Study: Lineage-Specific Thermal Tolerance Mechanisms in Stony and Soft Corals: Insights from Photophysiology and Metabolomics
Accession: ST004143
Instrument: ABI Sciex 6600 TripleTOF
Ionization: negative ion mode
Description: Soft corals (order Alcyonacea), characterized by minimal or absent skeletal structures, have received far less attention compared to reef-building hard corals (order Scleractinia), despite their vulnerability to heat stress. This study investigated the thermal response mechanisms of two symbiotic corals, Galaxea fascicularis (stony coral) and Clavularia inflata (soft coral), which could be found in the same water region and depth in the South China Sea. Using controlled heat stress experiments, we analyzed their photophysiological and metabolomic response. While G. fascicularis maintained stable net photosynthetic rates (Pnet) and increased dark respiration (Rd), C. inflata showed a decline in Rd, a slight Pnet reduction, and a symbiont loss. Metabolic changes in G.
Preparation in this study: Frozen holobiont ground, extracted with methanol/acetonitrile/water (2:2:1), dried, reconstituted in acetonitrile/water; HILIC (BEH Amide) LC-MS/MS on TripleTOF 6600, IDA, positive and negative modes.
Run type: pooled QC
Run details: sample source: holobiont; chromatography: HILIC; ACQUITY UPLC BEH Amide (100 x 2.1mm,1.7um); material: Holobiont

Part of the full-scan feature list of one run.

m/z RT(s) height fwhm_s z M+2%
486.250 194 3.7e7 3 - -
209.057 194 3.3e7 3 - -
224.033 194 3.2e7 3 1 32
197.808 194 3.2e7 3 - -
195.811 194 2.9e7 3 - -
405.278 194 2.2e7 3 - -
308.089 194 1.8e7 2 - -
303.233 194 1.6e7 3 - -
199.805 194 1.4e7 3 - -
466.331 197 1.4e7 5 1 5
85.004 198 7.6e7 7 - -
92.025 198 3.0e7 58 - -
85.004 207 7.4e7 7 - -
306.120 210 2.1e7 5 1 2
149.995 213 1.4e7 16 - -
155.002 214 1.3e8 4 1 5
85.004 216 7.5e7 7 - -
441.370 219 4.2e7 3 1 4
413.339 223 3.0e7 3 1 4
85.004 226 7.3e7 3 - -
226.072 228 1.9e7 17 1 -
180.030 229 2.6e7 17 1 -
85.004 232 6.1e7 5 - -
224.033 232 2.7e7 3 1 32
182.049 232 2.4e7 5 1 5
182.049 240 3.4e7 4 1 5
85.004 243 7.0e7 8 - -
236.068 246 2.6e7 5 1 -
92.025 249 2.8e7 96 - -
224.033 249 2.0e7 3 1 33
85.004 251 6.7e7 5 - -
83.025 252 2.6e7 19 - -
85.004 254 7.0e7 4 - -
85.004 263 6.6e7 7 - -
85.004 266 6.8e7 3 - -
85.004 268 6.3e7 3 - -
85.004 270 7.0e7 9 - -
182.032 274 1.8e7 6 1 -
184.010 276 1.9e7 30 - -
201.026 277 8.3e7 28 1 14
217.003 277 6.8e7 32 1 1
259.013 279 1.4e7 4 1 4
83.025 281 2.6e7 23 - -
85.004 285 5.9e7 4 - -
83.025 285 2.5e7 29 - -
154.018 289 3.9e7 3 1 5
85.004 289 6.1e7 3 - -
128.035 289 4.9e7 3 1 -
124.007 290 2.3e7 3 1 5
218.103 293 2.6e8 3 1 1
176.093 293 2.4e7 3 1 -
85.004 296 5.5e7 2 - -
85.004 300 5.0e7 6 - -
144.067 301 3.2e7 5 1 -
85.004 307 5.1e7 11 - -
172.109 311 2.2e7 3 1 -
144.067 320 1.3e8 2 1 1
177.041 320 1.5e7 10 1 -
83.025 321 2.1e7 44 - -
253.093 321 3.4e7 4 1 2
85.004 322 5.0e7 5 - -
246.062 323 1.5e7 3 1 2
181.048 325 3.3e7 3 1 -
258.029 331 3.9e7 3 1 5
85.004 331 5.0e7 3 - -
112.040 335 2.1e7 3 1 -
85.004 336 4.9e7 3 - -
211.073 336 4.7e7 3 1 1
587.183 338 1.5e7 4 1 8
85.004 340 4.6e7 3 - -
156.991 341 2.0e7 7 1 8
85.004 348 4.7e7 3 - -
185.057 349 5.2e7 3 1 1
114.056 349 1.6e7 4 1 -
126.056 350 1.5e7 3 1 -
85.004 352 4.9e7 5 - -
317.055 353 2.3e8 3 1 4
243.099 353 7.3e7 5 1 1
92.025 353 2.4e7 32 - -
341.109 359 2.8e7 3 1 3
267.072 362 3.0e7 3 1 2
83.025 363 2.0e7 13 - -
200.093 365 2.5e7 3 1 -
328.984 371 4.6e7 8 1 3
345.015 371 3.8e7 8 1 3
246.981 371 2.9e7 9 1 -
614.986 371 2.2e7 7 1 5
633.036 371 2.2e7 5 1 7
532.983 371 1.7e7 8 1 -
124.002 371 1.4e7 5 1 -
141.017 372 5.7e8 7 1 1
387.026 372 1.3e8 6 1 3
305.023 372 1.3e8 6 1 2
469.029 372 7.3e7 5 1 3
410.987 372 7.1e7 7 1 2
574.994 372 6.9e7 6 1 4
223.020 372 5.7e7 7 1 2
492.991 372 5.6e7 7 1 3
656.997 372 5.5e7 5 1 5
85.004 372 5.3e7 18 - -
